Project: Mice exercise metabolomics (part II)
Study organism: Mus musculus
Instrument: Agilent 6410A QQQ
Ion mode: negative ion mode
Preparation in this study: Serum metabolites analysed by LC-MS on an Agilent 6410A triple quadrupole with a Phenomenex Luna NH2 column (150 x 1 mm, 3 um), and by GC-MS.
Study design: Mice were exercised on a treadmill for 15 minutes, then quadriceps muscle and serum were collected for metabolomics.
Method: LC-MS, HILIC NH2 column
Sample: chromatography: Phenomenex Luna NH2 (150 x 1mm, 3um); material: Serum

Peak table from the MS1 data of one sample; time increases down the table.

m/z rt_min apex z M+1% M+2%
449.241 1.06 1.2e3 - - -
461.246 1.06 1.0e3 - - -
241.118 1.07 1.3e3 - - -
215.044 1.07 1.2e3 - - -
247.068 1.09 3.3e3 - - -
188.948 1.09 1.6e3 - - -
544.969 1.09 1.1e3 - - -
271.096 1.11 2.4e3 - - -
473.276 1.11 1.2e3 - - -
265.153 1.12 2.5e3 - - -
143.075 1.12 1.4e3 - - -
173.046 1.12 1.4e3 - - -
373.190 1.12 1.3e3 - - -
230.994 1.12 1.2e3 - - -
204.918 1.16 1.6e3 - - -
421.214 1.16 1.2e3 - - -
205.059 1.16 1.0e3 - - -
215.097 1.18 1.7e3 - - -
255.032 1.18 1.7e3 - - -
210.921 1.18 1.4e3 - - -
375.192 1.18 1.3e3 - - -
403.206 1.18 1.1e3 - - -
188.945 1.19 2.2e3 - - -
375.185 1.19 1.2e3 - - -
289.134 1.21 1.3e3 - - -
277.136 1.21 1.0e3 - - -
187.104 1.22 1.1e3 - - -
241.114 1.24 1.2e3 - - -
361.188 1.24 1.1e3 - - -
194.943 1.26 2.6e3 - - -
275.115 1.26 1.5e3 - - -
433.229 1.26 1.2e3 - - -
187.100 1.26 1.2e3 - - -
347.173 1.27 1.4e3 - - -
387.201 1.29 1.1e3 - - -
493.251 1.29 1.0e3 - - -
185.159 1.31 1.3e3 - - -
185.087 1.31 1.2e3 - - -
403.210 1.31 1.2e3 - - -
435.229 1.31 1.1e3 - - -
253.028 1.34 1.5e3 - - -
211.074 1.36 1.3e3 - - -
231.090 1.36 1.1e3 - - -
156.959 1.37 1.9e3 - - -
285.051 1.39 2.4e3 - - -
186.981 1.39 1.5e3 - - -
405.216 1.39 1.1e3 - - -
451.238 1.39 1.0e3 - - -
209.073 1.42 1.7e3 - - -
330.991 1.42 1.0e3 - - -
315.149 1.44 1.1e3 - - -
473.266 1.44 1.1e3 - - -
287.115 1.49 1.2e3 - - -
138.949 1.51 1.4e3 - - -
175.167 1.51 1.1e3 - - -
293.183 1.52 1.9e3 - - -
361.181 1.52 1.1e3 - - -
407.203 1.54 1.3e3 - - -
253.222 1.56 3.0e3 1 16 -
185.089 1.56 1.6e3 - - -
173.048 1.56 1.4e3 - - -
293.180 1.56 1.4e3 - - -
282.257 1.56 1.3e3 - - -
505.272 1.56 1.2e3 - - -
227.207 1.57 3.5e3 - - -
173.962 1.57 1.7e3 - - -
419.225 1.57 1.4e3 - - -
433.235 1.57 1.4e3 - - -
269.050 1.57 1.3e3 - - -
697.515 1.57 1.2e3 - - -
682.581 1.57 1.0e3 - - -
225.163 1.57 1.0e3 - - -
169.092 1.57 1.0e3 - - -
701.536 1.59 3.5e3 1 41 -
727.553 1.59 3.1e3 1 53 32
675.521 1.59 2.8e3 1 51 -
703.551 1.59 2.6e3 - - -
199.175 1.59 2.4e3 - - -
706.635 1.59 2.3e3 - - -
215.100 1.59 2.0e3 - - -
723.523 1.59 1.9e3 1 44 -
317.166 1.59 1.9e3 - - -
171.106 1.59 1.8e3 - - -
685.515 1.59 1.8e3 - - -
373.195 1.59 1.7e3 - - -
391.203 1.59 1.7e3 - - -
375.199 1.59 1.7e3 - - -
345.164 1.59 1.5e3 - - -
419.218 1.59 1.5e3 - - -
477.250 1.59 1.5e3 - - -
649.508 1.59 1.4e3 - - -
493.261 1.59 1.3e3 - - -
639.526 1.59 1.3e3 - - -
213.188 1.59 1.3e3 - - -
377.202 1.59 1.3e3 - - -
421.222 1.59 1.2e3 - - -
211.136 1.59 1.2e3 - - -
489.271 1.59 1.2e3 - - -
315.159 1.59 1.2e3 - - -
683.531 1.59 1.1e3 - - -
507.279 1.59 1.1e3 - - -
363.188 1.59 1.1e3 - - -
705.577 1.59 1.1e3 - - -
313.151 1.59 1.0e3 - - -
687.517 1.59 1.0e3 - - -
167.074 1.59 1.0e3 - - -
622.544 1.61 3.1e3 - - -
437.286 1.61 2.9e3 - - -
333.160 1.61 2.5e3 - - -
585.344 1.61 1.9e3 1 42 -
389.196 1.61 1.9e3 - - -
375.187 1.61 1.7e3 - - -
403.211 1.61 1.7e3 - - -
599.499 1.61 1.6e3 - - -
359.177 1.61 1.6e3 - - -
345.169 1.61 1.5e3 - - -
185.156 1.61 1.4e3 - - -
415.229 1.61 1.4e3 - - -
329.172 1.61 1.3e3 - - -
388.820 1.61 1.1e3 - - -
426.360 1.62 3.5e3 - - -
596.529 1.62 2.6e3 1 43 -
347.175 1.62 1.7e3 - - -
417.224 1.62 1.6e3 - - -
449.243 1.62 1.4e3 - - -
331.165 1.62 1.3e3 - - -
297.253 1.62 1.2e3 - - -
536.511 1.62 1.1e3 - - -
412.347 1.64 3.7e3 - - -
415.310 1.64 3.6e3 - - -
410.332 1.64 2.1e3 1 40 -
462.294 1.64 1.7e3 - - -
286.108 1.64 1.4e3 - - -
403.307 1.64 1.3e3 - - -
536.507 1.64 1.2e3 - - -
350.310 1.66 3.3e3 1 33 -
413.293 1.66 2.2e3 - - -
562.525 1.66 1.1e3 - - -
352.327 1.67 2.0e3 - - -
876.574 1.69 2.8e3 - - -
900.548 1.69 2.1e3 1 55 41
428.340 1.69 1.6e3 - - -
855.589 1.69 1.6e3 - - -
874.565 1.69 1.4e3 - - -
806.578 1.69 1.2e3 - - -
980.595 1.69 1.2e3 - - -
827.567 1.71 3.2e3 - - -
778.560 1.71 2.2e3 - - -
822.583 1.71 1.3e3 - - -
901.546 1.71 1.2e3 1 68 -
741.453 1.72 1.4e3 - - -
607.385 1.74 2.1e3 1 47 -
755.462 1.74 1.3e3 - - -
334.154 1.74 1.2e3 - - -
404.237 1.74 1.2e3 - - -
773.459 1.74 1.2e3 - - -
208.077 1.76 3.8e3 - - -
628.338 1.76 3.4e3 - - -
582.375 1.76 3.4e3 - - -
177.047 1.76 2.5e3 - - -
580.357 1.76 2.2e3 - - -
578.346 1.76 2.0e3 - - -
275.116 1.76 1.9e3 - - -
361.195 1.76 1.7e3 - - -
489.293 1.76 1.7e3 - - -
409.236 1.76 1.6e3 - - -
540.335 1.76 1.5e3 - - -
213.155 1.76 1.5e3 - - -
604.337 1.76 1.4e3 1 47 -
145.091 1.76 1.4e3 - - -
459.275 1.76 1.3e3 - - -
389.198 1.76 1.2e3 - - -
603.350 1.76 1.2e3 - - -
480.309 1.76 1.2e3 - - -
699.506 1.76 1.2e3 - - -
623.376 1.76 1.1e3 - - -
171.108 1.77 2.1e3 - - -
138.945 1.77 2.0e3 - - -
584.362 1.77 2.0e3 - - -
257.055 1.77 1.9e3 - - -
261.137 1.77 1.8e3 - - -
145.055 1.77 1.5e3 - - -
583.368 1.77 1.4e3 - - -
224.171 1.77 1.2e3 - - -
359.184 1.77 1.2e3 - - -
529.292 1.77 1.2e3 1 55 -
552.319 1.77 1.1e3 - - -
566.334 1.77 1.0e3 - - -
844.589 1.79 3.8e3 - - -
248.982 1.79 1.9e3 - - -
463.284 1.79 1.5e3 - - -
225.171 1.79 1.2e3 - - -
457.269 1.79 1.1e3 - - -
156.993 1.79 1.0e3 - - -
465.280 1.79 1.0e3 - - -
156.960 1.81 2.1e3 - - -
273.136 1.81 2.0e3 - - -
174.067 1.81 1.6e3 - - -
199.103 1.81 1.4e3 - - -
341.127 1.81 1.2e3 - - -
